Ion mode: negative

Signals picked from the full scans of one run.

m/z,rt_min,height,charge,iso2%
117.925,3.09,5.1e0,-,-
409.051,3.10,1.9e1,-,-
103.918,3.11,1.0e1,-,-
223.056,3.12,2.5e1,-,-
178.971,3.13,5.1e0,-,-
383.096,3.14,6.1e1,-,-
437.033,3.14,2.6e1,-,-
116.929,3.14,2.3e1,-,-
143.036,3.15,9.5e0,-,-
379.050,3.16,2.1e1,-,-
101.025,3.16,1.4e1,-,-
113.022,3.16,1.2e1,-,-
474.011,3.16,8.1e0,-,-
103.924,3.17,6.1e0,-,-
662.113,3.20,2.6e1,-,-
132.867,3.20,7.1e0,-,-
409.922,3.20,5.9e1,-,-
626.042,3.20,4.7e1,-,-
108.020,3.21,5.9e1,-,-
611.136,3.21,2.1e1,-,-
436.945,3.21,1.7e1,-,-
209.041,3.21,1.5e1,-,-
611.125,3.22,2.9e1,-,-
600.076,3.22,9.1e0,-,-
613.073,3.22,6.1e0,-,-
564.013,3.23,4.7e1,-,-
135.043,3.24,3.5e1,-,-
565.034,3.24,2.3e1,-,-
116.049,3.24,1.6e1,-,-
183.012,3.24,1.5e1,-,-
116.927,3.25,2.9e1,-,-
102.948,3.26,1.6e1,-,-
173.866,3.26,8.1e0,-,-
138.017,3.26,7.1e0,-,-
209.049,3.26,1.3e1,-,-
895.293,3.26,7.1e0,-,-
146.934,3.27,8.1e0,-,-
183.009,3.28,2.3e1,-,-
385.108,3.28,2.2e1,-,-
507.176,3.28,1.0e1,-,-
265.071,3.28,7.2e0,-,-
170.834,3.29,1.1e1,-,-
612.139,3.29,7.1e0,-,-
137.008,3.30,5.5e1,-,-
132.871,3.30,1.0e1,-,-
343.072,3.31,6.1e1,-,-
766.132,3.31,4.1e1,-,-
357.107,3.31,1.1e1,-,-
833.053,3.32,7.1e0,-,-
470.032,3.32,1.6e1,-,-
132.868,3.32,1.2e1,-,-
206.971,3.32,8.8e0,-,-
152.898,3.32,7.1e0,-,-
568.179,3.33,2.4e1,-,-
380.035,3.35,3.8e1,-,-
165.053,3.36,4.2e1,-,-
361.982,3.36,1.5e1,-,-
784.131,3.37,2.2e1,-,-
713.240,3.37,1.4e1,-,-
589.030,3.37,3.4e1,-,-
116.925,3.37,2.6e1,-,-
1023.160,3.38,3.8e1,-,-
358.025,3.38,2.8e1,-,-
1008.173,3.38,2.8e1,-,-
152.892,3.39,3.0e1,-,-
496.794,3.39,6.8e0,-,-
248.845,3.40,6.3e1,-,-
927.095,3.40,5.2e1,-,-
274.989,3.40,4.5e1,-,-
1489.161,3.40,3.8e1,-,-
541.980,3.40,2.3e1,-,-
282.969,3.40,6.1e0,-,-
545.012,3.41,5.7e1,-,-
576.105,3.41,4.7e1,-,-
445.033,3.41,4.7e1,-,-
597.931,3.41,3.3e1,-,-
1400.090,3.41,3.3e1,-,-
291.981,3.41,9.1e0,-,-
546.967,3.42,4.3e1,-,-
345.911,3.42,4.2e1,-,-
453.047,3.42,3.8e1,-,-
489.027,3.42,3.0e1,-,-
448.391,3.42,2.7e1,-,-
921.069,3.42,2.5e1,-,-
325.098,3.42,2.0e1,-,-
420.005,3.42,1.4e1,-,-
616.945,3.42,8.7e0,-,-
499.971,3.43,2.9e1,-,-
469.037,3.43,1.3e1,-,-
417.099,3.43,5.4e1,-,-
886.077,3.43,4.5e1,-,-
482.046,3.43,1.8e1,-,-
183.015,3.43,1.7e1,-,-
299.074,3.44,3.9e1,-,-
170.830,3.44,1.5e1,-,-
871.139,3.44,1.5e1,-,-
172.831,3.44,1.3e1,-,-
485.024,3.45,3.3e1,-,-
358.021,3.46,2.9e1,-,-
116.929,3.47,2.7e1,-,-
134.867,3.48,7.4e0,-,-
552.180,3.49,2.2e1,-,-
428.093,3.50,1.4e1,-,-
175.053,3.51,8.0e0,-,-
116.927,3.52,2.9e1,-,-
183.010,3.52,1.8e1,-,-
486.989,3.52,1.5e1,-,-
341.095,3.52,7.1e0,-,-
206.974,3.52,6.1e0,-,-
102.949,3.53,1.6e1,-,-
463.054,3.53,1.4e1,-,-
145.927,3.53,7.1e0,-,-
118.989,3.53,6.1e0,-,-
1216.907,3.53,9.1e0,-,-
520.008,3.53,6.1e0,-,-
579.045,3.53,5.1e0,-,-
530.031,3.54,5.4e1,-,-
367.088,3.54,1.6e1,-,-
248.065,3.55,2.7e1,-,-
680.214,3.55,2.2e1,-,-
293.123,3.55,1.9e1,-,-
494.104,3.56,2.3e1,-,-
445.029,3.56,7.1e0,-,-
100.924,3.56,5.1e0,-,-
205.053,3.57,1.0e1,-,-
117.922,3.57,5.1e0,-,-
135.044,3.58,1.9e1,-,-
496.053,3.59,5.1e1,-,-
817.235,3.59,1.2e1,-,-
183.015,3.59,1.5e1,-,-
229.015,3.60,9.1e0,-,-
103.917,3.60,9.1e0,-,-
145.931,3.61,8.0e0,-,-
102.945,3.62,1.7e1,-,-
173.864,3.63,6.1e0,-,-
315.023,3.64,2.7e1,-,-
172.835,3.64,1.0e1,-,-
229.019,3.64,7.1e0,-,-
784.152,3.65,2.7e1,-,-
343.048,3.65,9.1e0,-,-
581.178,3.68,2.8e1,-,-
729.248,3.68,1.4e1,-,-
206.056,3.69,1.4e1,-,-
484.028,3.70,4.5e1,-,-
265.068,3.70,4.2e1,-,-
116.929,3.70,3.1e1,-,-
137.009,3.70,4.4e1,-,-
221.077,3.70,3.8e1,-,-
351.115,3.72,3.3e1,-,-
170.834,3.72,1.5e1,-,-
146.058,3.72,5.1e0,-,-
501.119,3.74,6.1e1,-,-
793.124,3.74,5.9e1,-,-
399.088,3.74,1.7e1,-,-
183.017,3.74,1.4e1,-,-
855.134,3.74,1.0e1,-,-
775.179,3.75,6.2e1,-,-
841.128,3.75,3.8e1,-,-
224.063,3.75,2.0e1,-,-
273.132,3.75,9.1e0,-,-
146.940,3.75,6.1e0,-,-
359.010,3.75,2.4e1,-,-
358.019,3.75,2.1e1,-,-
733.250,3.75,1.0e1,-,-
869.179,3.75,6.1e0,-,-
161.048,3.76,9.1e0,-,-
102.948,3.79,1.9e1,-,-
466.078,3.81,4.8e1,-,-
183.013,3.81,1.6e1,-,-
365.145,3.81,5.7e1,-,-
519.995,3.81,3.9e1,-,-
511.974,3.82,5.9e1,-,-
400.096,3.82,4.4e1,-,-
553.182,3.82,3.0e1,-,-
733.268,3.82,2.0e1,-,-
611.126,3.82,1.8e1,-,-
923.329,3.82,1.1e1,-,-
862.119,3.83,6.0e1,1,-
880.142,3.83,2.9e1,-,-
534.026,3.83,1.6e1,-,-
116.927,3.84,6.2e1,-,-
1543.457,3.84,6.0e1,-,-
796.207,3.84,5.4e1,-,-
485.039,3.84,5.1e1,-,-
827.152,3.84,4.7e1,-,-
371.102,3.84,3.6e1,-,-
232.038,3.84,3.5e1,-,-
401.099,3.84,3.4e1,-,-
113.022,3.84,2.4e1,-,-
178.063,3.84,1.3e1,-,-
879.153,3.85,6.0e1,-,-
841.201,3.85,4.7e1,-,-
447.049,3.85,4.5e1,-,-
453.099,3.85,4.3e1,-,-
484.047,3.85,4.0e1,-,-
539.019,3.85,3.1e1,-,-
149.021,3.85,1.8e1,-,-
797.182,3.85,1.8e1,-,-
1225.248,3.85,1.7e1,-,-
161.042,3.85,1.6e1,-,-
370.085,3.85,1.2e1,-,-
526.039,3.86,4.8e1,-,-
193.050,3.86,3.5e1,-,-
970.046,3.86,2.0e1,-,-
864.143,3.86,1.8e1,-,-
134.863,3.86,1.6e1,-,-
183.010,3.87,1.8e1,-,-
375.133,3.87,1.4e1,-,-
756.193,3.88,1.1e1,-,-
639.107,3.90,1.7e1,-,-
527.058,3.91,3.0e1,-,-
512.049,3.91,2.1e1,-,-
1002.213,3.91,1.7e1,-,-
917.103,3.91,1.4e1,-,-
993.085,3.92,5.6e1,-,-
953.114,3.92,5.0e1,-,-
1247.284,3.92,3.3e1,-,-
751.019,3.92,2.1e1,-,-
453.089,3.92,1.3e1,-,-
877.164,3.92,6.0e1,-,-
944.162,3.92,5.6e1,-,-
547.022,3.92,3.5e1,-,-
152.892,3.92,2.0e1,-,-
894.190,3.92,1.4e1,-,-
858.168,3.92,1.2e1,-,-
979.109,3.93,5.7e1,-,-
855.158,3.93,3.0e1,-,-
880.150,3.93,2.9e1,-,-
881.171,3.93,2.5e1,-,-
661.115,3.94,3.6e1,-,-
379.094,3.94,1.5e1,-,-
674.084,3.94,1.0e1,-,-
483.054,3.95,5.5e1,-,-
552.167,3.95,2.8e1,-,-
677.112,3.95,1.4e1,-,-
650.083,3.96,4.7e1,-,-
183.017,3.96,2.0e1,-,-
553.182,3.96,1.5e1,-,-
530.038,3.97,4.7e1,-,-
537.007,3.97,4.1e1,-,-
447.041,3.97,3.7e1,-,-
534.002,3.97,2.4e1,-,-
358.021,3.97,2.4e1,-,-
439.027,3.97,5.5e1,-,-
427.091,3.97,4.6e1,-,-
785.201,3.97,3.8e1,-,-
739.197,3.97,3.7e1,-,-
922.113,3.97,2.0e1,-,-
769.214,3.98,5.4e1,-,-
455.078,3.98,4.5e1,-,-
511.972,3.98,4.4e1,-,-
427.100,3.98,3.4e1,-,-
1255.310,3.98,3.3e1,-,-
779.211,3.98,3.1e1,-,-
441.034,3.98,1.6e1,-,-
486.031,3.99,2.5e1,-,-
472.004,3.99,1.3e1,-,-
113.021,3.99,5.6e0,-,-
607.158,4.00,4.2e1,-,-
719.217,4.00,3.2e1,-,-
1256.320,4.01,2.6e1,-,-
121.024,4.01,1.6e1,-,-
837.372,4.02,2.9e1,-,-
813.297,4.02,2.6e1,-,-
581.185,4.02,9.1e0,-,-
492.095,4.03,5.9e1,-,-
153.091,4.03,4.6e1,-,-
510.051,4.03,3.1e1,-,-
352.096,4.03,5.5e1,1,-
195.065,4.03,4.9e1,-,-
640.047,4.03,1.8e1,-,-
493.944,4.04,1.8e1,-,-
813.316,4.04,1.3e1,-,-
468.999,4.05,3.9e1,-,-
605.088,4.05,3.3e1,-,-
381.086,4.05,2.2e1,-,-
168.839,4.05,8.1e0,-,-
604.089,4.06,3.1e1,-,-
547.137,4.06,6.1e0,-,-
879.320,4.07,6.1e1,-,-
784.140,4.08,1.2e1,-,-
474.109,4.09,4.2e1,-,-
747.238,4.10,2.9e1,-,-
533.153,4.12,5.9e1,-,-
100.930,4.12,6.1e0,-,-
748.118,4.13,1.4e1,-,-
206.050,4.13,7.1e0,-,-
551.177,4.14,5.7e1,-,-
223.059,4.14,3.5e1,-,-
295.082,4.14,3.6e1,-,-
433.199,4.14,2.2e1,-,-
546.126,4.14,1.6e1,-,-
386.103,4.15,1.5e1,-,-
577.121,4.15,1.1e1,-,-
162.981,4.15,8.1e0,-,-
1003.327,4.15,6.1e0,-,-
657.160,4.16,4.6e1,2,-
1360.353,4.16,4.5e1,-,-
674.609,4.16,2.6e1,-,-
650.135,4.16,1.8e1,-,-
137.009,4.17,5.4e1,-,-
1394.267,4.17,3.9e1,-,-
462.123,4.17,3.3e1,-,-
573.084,4.17,2.9e1,-,-
576.133,4.17,2.5e1,-,-
572.577,4.17,2.3e1,-,-
674.625,4.17,2.3e1,-,-
492.102,4.17,1.6e1,-,-
675.620,4.17,1.3e1,-,-
174.833,4.17,6.1e0,-,-
461.127,4.18,4.9e1,-,-
164.053,4.18,1.3e1,-,-
655.231,4.19,1.8e1,-,-
585.184,4.19,1.3e1,-,-
533.164,4.19,5.1e1,-,-
102.948,4.19,2.1e1,-,-
609.182,4.19,1.0e1,-,-
769.198,4.20,6.3e1,-,-
513.201,4.20,4.6e1,-,-
133.014,4.20,1.8e1,-,-
551.168,4.21,5.1e1,-,-
209.045,4.21,3.9e1,-,-
1372.314,4.22,9.1e0,-,-
1033.385,4.23,2.2e1,-,-
206.972,4.23,1.2e1,-,-
739.193,4.23,1.2e1,-,-
778.268,4.23,1.0e1,-,-
591.250,4.24,2.2e1,-,-
611.138,4.24,1.2e1,-,-
1033.362,4.25,1.4e1,-,-
134.983,4.25,8.1e0,-,-
662.199,4.25,3.2e1,-,-
777.242,4.25,2.2e1,-,-
117.928,4.25,1.1e1,-,-
694.057,4.26,4.5e1,-,-
777.259,4.26,2.4e1,-,-
971.190,4.26,1.8e1,-,-
447.083,4.27,3.8e1,-,-
613.201,4.27,2.9e1,-,-
159.027,4.27,1.2e1,-,-
170.833,4.27,5.1e0,-,-
602.138,4.28,1.7e1,-,-
410.007,4.29,4.2e1,1,-
113.023,4.29,4.2e1,-,-
391.083,4.29,4.1e1,-,-
447.977,4.29,3.6e1,-,-
1250.327,4.29,3.0e1,-,-
827.241,4.29,1.7e1,-,-
664.081,4.29,1.0e1,-,-
161.042,4.30,5.2e1,-,-
611.151,4.30,3.9e1,-,-
536.953,4.30,2.3e1,-,-
871.306,4.30,2.2e1,-,-
409.095,4.30,1.2e1,-,-
1360.345,4.30,5.4e1,-,-
581.189,4.31,4.3e1,-,-
657.664,4.31,1.9e1,-,-
381.081,4.31,1.2e1,-,-
725.184,4.31,1.2e1,-,-
518.154,4.33,3.4e1,-,-
115.916,4.33,1.0e1,-,-
943.339,4.36,4.6e1,-,-
146.940,4.36,1.0e1,-,-
777.248,4.36,2.2e1,-,-
477.061,4.36,1.8e1,-,-
763.243,4.36,9.1e0,-,-
162.985,4.36,8.5e0,-,-
134.981,4.36,7.1e0,-,-
168.833,4.37,7.5e0,-,-
763.264,4.38,1.9e1,-,-
432.194,4.38,1.5e1,-,-
358.022,4.38,1.4e1,-,-
959.347,4.38,1.0e1,-,-
726.188,4.38,8.1e0,-,-
824.278,4.39,2.3e1,-,-
101.021,4.39,2.0e1,-,-
478.067,4.39,1.4e1,-,-
113.024,4.39,1.4e1,-,-
134.869,4.39,1.1e1,-,-
179.052,4.40,3.7e1,-,-
473.162,4.40,2.8e1,-,-
119.037,4.40,1.2e1,-,-
172.828,4.40,1.2e1,-,-
161.045,4.41,2.0e1,-,-
612.199,4.41,1.2e1,-,-
146.935,4.41,8.1e0,-,-
174.876,4.43,5.9e0,-,-
329.135,4.44,6.1e1,-,-
581.188,4.44,2.9e1,-,-
740.214,4.44,2.9e1,-,-
741.206,4.44,1.3e1,-,-
477.063,4.44,1.0e1,-,-
145.926,4.44,8.1e0,-,-
817.306,4.45,7.1e0,-,-
594.163,4.46,9.1e0,-,-
168.828,4.46,6.1e0,-,-
617.258,4.47,5.8e1,-,-
829.311,4.47,5.7e1,-,-
633.253,4.47,3.7e1,-,-
102.946,4.47,1.8e1,-,-
